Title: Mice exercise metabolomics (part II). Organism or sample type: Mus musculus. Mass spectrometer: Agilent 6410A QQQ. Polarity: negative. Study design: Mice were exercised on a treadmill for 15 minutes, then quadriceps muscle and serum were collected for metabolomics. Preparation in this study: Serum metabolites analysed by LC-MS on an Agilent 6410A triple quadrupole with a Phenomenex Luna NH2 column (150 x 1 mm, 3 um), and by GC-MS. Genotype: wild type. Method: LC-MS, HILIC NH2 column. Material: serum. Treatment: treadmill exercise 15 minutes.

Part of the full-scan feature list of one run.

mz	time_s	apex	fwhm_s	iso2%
239.062	131	1.9e3	19	-
223.029	131	1.7e3	27	-
165.042	131	1.3e3	16	-
241.215	131	1.0e3	25	-
854.557	131	8.8e2	16	-
239.060	132	1.8e3	14	-
123.012	132	1.2e3	20	-
446.191	133	9.4e2	14	-
176.045	134	1.3e3	10	-
655.529	134	8.5e2	12	-
846.595	135	1.3e3	17	-
388.819	135	1.2e3	37	-
165.071	135	1.0e3	16	-
205.108	135	8.2e2	12	-
144.058	136	8.8e2	7	-
578.325	136	8.8e2	10	-
558.329	136	8.6e2	17	-
211.086	136	8.5e2	6	-
473.221	137	1.1e3	13	-
900.500	137	9.2e2	17	-
814.527	139	9.8e2	14	-
253.092	140	3.2e3	11	-
143.108	141	2.7e3	86	-
437.272	141	1.8e3	5	-
199.168	141	1.1e3	12	-
249.037	142	9.2e2	25	-
656.570	142	8.8e2	13	-
115.077	143	2.3e3	27	-
386.822	143	1.3e3	12	-
578.316	143	8.5e2	12	-
354.854	144	1.2e3	33	-
966.998	145	3.7e3	22	-
211.133	145	1.8e3	4	-
855.976	145	1.3e3	20	-
365.246	145	1.1e3	8	-
390.824	145	1.0e3	6	-
134.895	146	1.7e3	11	-
129.092	146	1.4e3	24	-
393.271	146	1.3e3	17	-
1033.989	146	1.2e3	22	-
439.254	146	1.1e3	16	-
1031.979	146	9.9e2	34	-
122.043	146	9.0e2	27	-
982.993	147	3.1e3	20	-
487.382	147	1.7e3	8	-
124.008	147	1.1e3	12	-
116.929	147	1.0e3	8	-
727.993	147	8.8e2	8	-
236.179	148	1.7e3	7	-
374.299	148	8.1e2	5	-
822.574	149	3.1e3	6	-
552.314	149	3.1e3	5	-
271.159	149	1.2e3	7	-
628.535	149	9.3e2	19	-
675.487	149	8.3e2	13	-
799.645	150	3.5e3	5	-
826.552	150	3.4e3	6	-
810.676	150	3.4e3	4	-
629.341	150	3.1e3	5	-
824.548	150	2.5e3	5	-
584.361	150	2.5e3	4	-
737.538	150	2.3e3	5	-
854.573	150	2.0e3	6	-
409.238	150	1.9e3	6	-
528.299	150	1.8e3	6	-
756.566	150	1.6e3	11	-
855.563	150	1.4e3	7	-
560.330	150	1.3e3	7	-
481.236	150	1.1e3	4	-
859.676	150	1.1e3	6	-
508.337	150	1.1e3	4	-
566.337	150	1.0e3	4	-
900.520	150	9.8e2	5	-
506.325	150	9.7e2	5	-
858.632	150	8.9e2	8	-
878.594	151	3.8e3	7	67
830.590	151	2.2e3	6	-
559.335	151	1.5e3	6	-
833.607	151	1.4e3	5	-
526.312	151	1.0e3	4	-
660.259	151	9.3e2	4	-
644.501	151	9.2e2	6	-
800.558	153	3.6e3	10	-
134.049	153	1.2e3	8	-
806.988	153	1.2e3	61	-
356.107	153	8.4e2	4	-
732.499	154	3.3e3	8	-
759.516	154	1.8e3	6	-
277.059	155	1.7e3	20	-
329.244	155	1.4e3	9	-
846.484	155	1.1e3	4	-
712.507	156	1.7e3	7	-
303.233	156	1.2e3	9	-
704.535	156	8.7e2	9	-
688.493	157	2.3e3	7	-
241.083	157	2.2e3	17	-
690.506	157	1.9e3	8	-
674.512	157	1.4e3	6	43
672.501	158	1.3e3	7	-
731.551	158	8.8e2	12	-
